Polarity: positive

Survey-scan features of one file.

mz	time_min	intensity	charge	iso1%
561.518	15.44	4.4e1	-	-
691.667	15.44	2.1e1	-	-
464.432	15.44	1.9e1	-	-
752.729	15.44	1.7e1	-	-
512.517	15.45	7.7e1	-	-
646.609	15.45	6.7e1	-	-
115.963	15.45	4.9e1	-	-
138.981	15.45	3.4e1	-	-
114.017	15.45	3.1e1	-	-
284.914	15.45	3.1e1	-	-
505.453	15.45	1.6e1	-	-
520.484	15.46	7.5e1	-	-
646.630	15.46	6.4e1	-	-
690.697	15.46	4.9e1	-	-
535.500	15.46	4.9e1	-	-
101.508	15.46	3.4e1	-	-
560.522	15.47	9.1e1	-	-
650.660	15.47	8.4e1	-	-
619.590	15.47	5.4e1	-	-
631.611	15.47	3.8e1	-	-
162.907	15.47	1.1e1	-	-
581.592	15.47	7.6e1	-	-
577.560	15.47	5.7e1	-	-
572.515	15.47	5.7e1	-	-
649.665	15.47	4.7e1	-	-
682.652	15.47	3.0e1	-	-
100.963	15.47	2.3e1	-	-
498.503	15.48	7.8e1	-	-
514.522	15.48	3.9e1	-	-
186.984	15.49	7.9e1	-	-
569.580	15.49	5.1e1	-	-
611.623	15.49	4.0e1	-	-
466.347	15.49	9.1e0	-	-
664.654	15.50	6.9e1	-	-
145.959	15.50	5.8e1	-	-
110.015	15.50	2.9e1	-	-
648.643	15.51	8.6e1	-	-
553.557	15.51	6.8e1	-	-
243.889	15.51	4.6e1	-	-
768.757	15.51	1.3e1	-	-
595.592	15.52	6.3e1	-	-
539.547	15.53	6.2e1	-	-
586.535	15.53	6.1e1	-	-
478.447	15.53	3.3e1	-	-
147.940	15.53	2.0e1	-	-
706.710	15.53	4.2e1	-	-
698.647	15.53	3.7e1	-	-
712.693	15.53	3.3e1	-	-
158.971	15.53	2.4e1	-	-
100.955	15.53	2.1e1	-	-
743.720	15.54	1.9e1	-	-
598.687	15.54	1.8e1	-	-
634.624	15.55	9.3e1	-	-
223.991	15.55	7.4e1	-	-
621.610	15.55	5.7e1	-	-
101.010	15.55	3.0e1	-	-
490.448	15.55	2.2e1	-	-
565.545	15.56	8.3e1	-	-
186.987	15.56	7.1e1	-	-
468.459	15.56	3.5e1	-	-
286.906	15.56	1.6e1	-	-
539.538	15.57	7.8e1	-	-
607.598	15.57	6.6e1	-	-
704.696	15.57	5.1e1	-	-
470.469	15.57	4.2e1	-	-
436.390	15.57	1.5e1	-	-
113.971	15.57	1.1e1	-	-
567.569	15.58	7.0e1	-	-
482.469	15.58	5.8e1	1	47
507.470	15.58	3.2e1	-	-
699.651	15.58	2.2e1	-	-
577.548	15.59	8.2e1	-	-
630.597	15.59	7.9e1	-	-
384.352	15.59	7.5e1	-	-
586.538	15.59	7.4e1	-	-
637.635	15.59	5.4e1	-	-
686.652	15.59	4.9e1	-	-
478.438	15.59	2.8e1	-	-
188.971	15.59	1.6e1	-	-
555.563	15.60	5.6e1	-	-
480.463	15.60	4.7e1	-	-
533.486	15.60	2.7e1	-	-
302.900	15.60	1.4e1	-	-
632.602	15.61	8.7e1	-	-
541.546	15.61	5.4e1	-	-
544.502	15.61	4.2e1	-	-
714.687	15.61	3.7e1	-	-
638.654	15.62	8.2e1	-	-
520.497	15.62	7.2e1	-	-
623.625	15.62	5.5e1	-	-
146.988	15.62	3.4e1	-	-
137.959	15.62	1.1e1	-	-
506.469	15.63	5.2e1	-	-
704.732	15.63	3.8e1	-	-
573.525	15.63	3.6e1	-	-
138.979	15.63	3.1e1	-	-
609.623	15.64	6.1e1	-	-
101.509	15.64	3.2e1	-	-
591.577	15.64	8.1e1	-	-
716.704	15.64	4.1e1	-	-
761.751	15.64	1.4e1	-	-
501.526	15.64	1.2e1	-	-
676.667	15.65	7.4e1	-	-
110.015	15.66	1.9e1	-	-
565.551	15.67	9.2e1	-	-
644.606	15.67	8.0e1	-	-
498.507	15.67	6.4e1	-	-
528.560	15.67	5.1e1	-	-
509.486	15.67	4.6e1	-	-
617.601	15.67	4.4e1	-	-
544.467	15.67	3.2e1	-	-
508.489	15.68	9.5e1	-	-
510.510	15.68	9.3e1	-	-
492.456	15.68	3.7e1	-	-
789.675	15.68	2.4e1	-	-
452.400	15.68	1.5e1	-	-
664.671	15.69	8.1e1	-	-
614.566	15.69	7.5e1	-	-
603.561	15.69	7.4e1	-	-
484.505	15.69	4.9e1	-	-
110.022	15.69	1.8e1	-	-
183.964	15.69	1.1e1	-	-
660.645	15.69	8.6e1	-	-
530.453	15.69	3.0e1	-	-
684.654	15.70	4.6e1	-	-
142.994	15.70	3.8e1	-	-
478.429	15.70	2.7e1	-	-
610.605	15.71	7.3e1	-	-
549.522	15.71	6.1e1	-	-
518.463	15.71	4.7e1	-	-
140.996	15.72	8.0e1	-	-
546.504	15.72	7.4e1	-	-
541.554	15.72	4.6e1	-	-
493.459	15.72	1.1e1	-	-
628.586	15.73	7.2e1	-	-
621.618	15.73	6.6e1	-	-
182.967	15.73	6.5e1	-	-
600.548	15.74	8.0e1	-	-
571.465	15.74	2.4e1	-	-
758.732	15.74	1.6e1	-	-
610.626	15.75	9.3e1	-	-
141.985	15.75	8.3e1	-	-
630.590	15.75	9.5e1	-	-
668.643	15.75	5.4e1	-	-
482.478	15.75	4.9e1	-	-
100.009	15.75	3.1e1	-	-
650.648	15.76	9.3e1	-	-
577.551	15.76	8.2e1	-	-
629.577	15.76	4.6e1	-	-
547.495	15.76	3.5e1	-	-
464.420	15.76	1.4e1	-	-
560.528	15.77	8.7e1	-	-
520.479	15.77	8.5e1	-	-
542.553	15.77	5.7e1	-	-
506.479	15.77	5.5e1	-	-
643.604	15.77	5.0e1	-	-
692.660	15.77	4.4e1	-	-
115.965	15.77	2.9e1	-	-
103.959	15.77	2.9e1	-	-
517.475	15.77	1.4e1	-	-
659.627	15.78	4.1e1	-	-
492.458	15.78	3.5e1	-	-
671.651	15.78	2.9e1	-	-
102.084	15.78	2.2e1	-	-
496.486	15.79	8.0e1	-	-
546.494	15.79	7.2e1	-	-
642.604	15.79	6.2e1	-	-
484.489	15.79	5.3e1	-	-
615.546	15.79	4.7e1	-	-
716.714	15.79	4.3e1	-	-
764.709	15.79	1.4e1	-	-
574.539	15.80	8.8e1	-	-
553.551	15.80	7.9e1	-	-
508.488	15.80	7.7e1	-	-
645.619	15.80	5.8e1	-	-
534.495	15.80	9.3e1	-	-
614.558	15.80	8.2e1	-	-
712.692	15.80	3.7e1	-	-
100.013	15.80	3.6e1	-	-
732.699	15.80	2.9e1	-	-
671.615	15.80	2.9e1	-	-
476.407	15.80	1.8e1	-	-
635.634	15.81	8.6e1	-	-
567.571	15.81	8.3e1	-	-
514.530	15.81	4.2e1	-	-
498.508	15.82	7.1e1	-	-
182.964	15.82	6.5e1	-	-
690.673	15.82	5.5e1	-	-
601.554	15.82	5.1e1	-	-
706.708	15.82	4.9e1	-	-
527.527	15.82	3.9e1	-	-
145.956	15.82	3.6e1	-	-
733.712	15.82	1.9e1	-	-
143.964	15.83	9.1e1	-	-
570.579	15.83	6.7e1	-	-
537.522	15.83	5.9e1	-	-
513.519	15.83	4.9e1	-	-
493.454	15.83	2.1e1	-	-
408.338	15.83	1.9e1	-	-
101.008	15.83	1.8e1	-	-
742.716	15.84	3.3e1	-	-
672.645	15.85	6.6e1	-	-
716.695	15.85	3.9e1	-	-
693.710	15.85	3.8e1	-	-
676.663	15.85	9.4e1	-	-
407.326	15.85	5.2e1	-	-
471.487	15.85	1.4e1	-	-
605.578	15.86	9.1e1	-	-
558.507	15.86	6.3e1	-	-
517.465	15.86	1.9e1	-	-
519.504	15.86	1.7e1	-	-
658.615	15.87	8.1e1	-	-
621.610	15.87	7.4e1	-	-
539.542	15.87	6.5e1	-	-
688.663	15.87	6.5e1	-	-
730.717	15.87	3.9e1	-	-
476.408	15.87	2.0e1	-	-
624.644	15.88	9.5e1	-	-
498.501	15.88	7.0e1	-	-
486.345	15.88	1.8e1	-	-
755.695	15.88	1.5e1	-	-
686.666	15.90	6.1e1	-	-
518.477	15.90	4.1e1	-	-
666.667	15.91	8.1e1	-	-
537.513	15.91	6.4e1	-	-
625.611	15.91	5.5e1	-	-
223.991	15.91	3.9e1	-	-
149.930	15.91	1.4e1	-	-
574.525	15.91	9.4e1	-	-
652.662	15.91	9.1e1	-	-
551.540	15.91	7.6e1	-	-
456.479	15.91	3.0e1	-	-
560.519	15.92	8.6e1	-	-
694.690	15.92	5.8e1	-	-
468.467	15.92	4.6e1	-	-
243.891	15.92	3.0e1	-	-
553.545	15.93	8.3e1	-	-
674.654	15.93	8.1e1	-	-
563.534	15.93	7.6e1	-	-
628.588	15.93	7.1e1	-	-
441.317	15.93	4.1e1	-	-
143.965	15.94	8.8e1	-	-
512.513	15.94	8.3e1	-	-
593.579	15.95	9.0e1	-	-
397.294	15.95	4.4e1	-	-
547.482	15.95	3.6e1	-	-
551.535	15.96	7.4e1	-	-
569.581	15.96	6.7e1	-	-
146.984	15.96	4.4e1	-	-
746.726	15.96	3.0e1	-	-
427.307	15.96	2.4e1	-	-
105.958	15.96	1.3e1	-	-
534.501	15.96	9.4e1	-	-
591.565	15.96	8.8e1	-	-
567.560	15.96	8.1e1	-	-
589.539	15.96	6.4e1	-	-
659.626	15.96	4.8e1	-	-
470.467	15.96	3.9e1	-	-
742.718	15.96	2.6e1	-	-
437.372	15.96	1.5e1	-	-
595.595	15.97	8.6e1	-	-
609.609	15.97	8.2e1	-	-
645.617	15.97	7.1e1	-	-
613.571	15.97	3.7e1	-	-
758.728	15.97	3.4e1	-	-
695.679	15.97	2.6e1	-	-
744.767	15.97	2.3e1	-	-
522.506	15.98	9.5e1	-	-
546.497	15.98	7.6e1	-	-
692.690	15.98	6.5e1	-	-
532.488	15.98	5.9e1	-	-
598.621	15.98	5.9e1	-	-
684.629	15.98	5.9e1	-	-
549.514	15.98	5.5e1	-	-
657.620	15.98	4.4e1	-	-
508.485	16.00	8.1e1	-	-
651.651	16.00	6.1e1	-	-
518.472	16.00	4.4e1	-	-
158.971	16.00	4.4e1	-	-
113.020	16.01	3.6e1	-	-
705.691	16.01	3.3e1	-	-
100.013	16.01	2.4e1	-	-
685.700	16.01	2.3e1	-	-
110.016	16.01	1.3e1	-	-
100.509	16.02	7.6e1	-	-
494.482	16.02	5.0e1	-	-
511.524	16.02	2.7e1	-	-
686.652	16.02	7.4e1	-	-
556.575	16.02	6.2e1	-	-
706.714	16.02	5.8e1	-	-
667.667	16.02	4.2e1	-	-
442.444	16.02	1.3e1	-	-
541.540	16.03	4.5e1	-	-
708.727	16.03	4.2e1	-	-
145.963	16.03	3.5e1	-	-
452.437	16.03	1.8e1	-	-
717.715	16.04	3.1e1	-	-
362.925	16.04	2.2e1	-	-
621.610	16.05	8.6e1	-	-
672.656	16.05	7.7e1	-	-
654.667	16.05	4.1e1	-	-
226.957	16.06	7.4e1	-	-
625.636	16.06	6.7e1	-	-
555.564	16.06	5.9e1	-	-
507.460	16.06	3.1e1	-	-
619.586	16.07	8.6e1	-	-
746.731	16.07	2.7e1	-	-
481.444	16.07	2.5e1	-	-
593.577	16.07	9.6e1	-	-
498.503	16.07	6.6e1	-	-
103.960	16.07	2.3e1	-	-
102.086	16.07	2.0e1	-	-
664.674	16.08	9.5e1	-	-
644.608	16.08	9.1e1	-	-
512.511	16.08	7.3e1	-	-
716.702	16.08	5.1e1	-	-
693.697	16.08	4.0e1	-	-
413.289	16.08	3.5e1	-	-
355.292	16.08	2.2e1	-	-
630.604	16.09	9.3e1	-	-
567.567	16.09	9.0e1	-	-
589.549	16.09	6.8e1	-	-
639.646	16.09	5.2e1	-	-
595.590	16.10	9.5e1	-	-
647.630	16.10	6.7e1	-	-
690.694	16.10	6.6e1	-	-
583.591	16.10	6.4e1	-	-
587.544	16.10	4.0e1	-	-
141.980	16.10	3.4e1	-	-
492.472	16.10	3.3e1	-	-
498.892	16.10	1.4e1	-	-
676.679	16.11	9.2e1	-	-
560.508	16.11	7.0e1	-	-
666.685	16.11	6.8e1	-	-
684.635	16.11	4.4e1	-	-
466.427	16.11	3.3e1	-	-
670.622	16.12	5.6e1	-	-
484.483	16.12	4.6e1	-	-
406.333	16.13	9.5e1	-	-
628.577	16.13	7.5e1	-	-
617.568	16.13	6.4e1	-	-
645.624	16.13	5.0e1	-	-
725.692	16.13	2.2e1	-	-
516.452	16.13	2.0e1	-	-
149.934	16.13	1.5e1	-	-
508.488	16.13	6.8e1	-	-
629.592	16.13	5.6e1	-	-
685.628	16.13	4.2e1	-	-
754.727	16.13	2.9e1	-	-
715.673	16.13	2.8e1	-	-
397.287	16.13	2.6e1	-	-
613.639	16.13	2.4e1	-	-
678.683	16.14	7.9e1	-	-
546.498	16.14	7.2e1	-	-
506.480	16.14	4.3e1	-	-
556.440	16.14	2.1e1	-	-
226.955	16.15	9.0e1	-	-
534.498	16.15	8.6e1	-	-
141.986	16.15	3.8e1	-	-
142.990	16.15	2.2e1	-	-
581.574	16.16	8.7e1	-	-
609.609	16.16	8.1e1	-	-
558.503	16.16	4.9e1	-	-
687.656	16.16	4.2e1	-	-
509.482	16.16	3.3e1	-	-
472.471	16.16	1.9e1	-	-
668.636	16.17	6.8e1	-	-
586.540	16.17	6.3e1	-	-
498.504	16.17	6.2e1	-	-
480.450	16.18	4.8e1	-	-
139.992	16.18	7.0e1	-	-
615.566	16.18	5.8e1	-	-
541.546	16.18	5.1e1	-	-
462.395	16.18	1.5e1	-	-
593.573	16.19	9.1e1	-	-
688.677	16.19	8.5e1	-	-
551.544	16.19	6.4e1	-	-
158.971	16.19	5.5e1	-	-
738.696	16.19	3.3e1	-	-
530.475	16.19	3.3e1	-	-
660.642	16.20	9.5e1	-	-
510.499	16.20	9.1e1	-	-
184.989	16.20	8.3e1	-	-
577.558	16.20	7.4e1	-	-
686.647	16.20	5.8e1	-	-
586.516	16.20	5.7e1	-	-
645.599	16.21	6.7e1	-	-
585.495	16.21	3.0e1	-	-
546.507	16.22	6.7e1	-	-
430.910	16.22	4.9e1	-	-
441.300	16.22	1.5e1	-	-
561.505	16.23	4.5e1	-	-
628.584	16.24	7.7e1	-	-
672.644	16.24	7.5e1	-	-
184.994	16.24	5.9e1	-	-
158.966	16.24	5.4e1	-	-
533.486	16.24	3.6e1	-	-
105.959	16.24	1.5e1	-	-
633.616	16.24	8.5e1	-	-
551.531	16.24	7.7e1	-	-
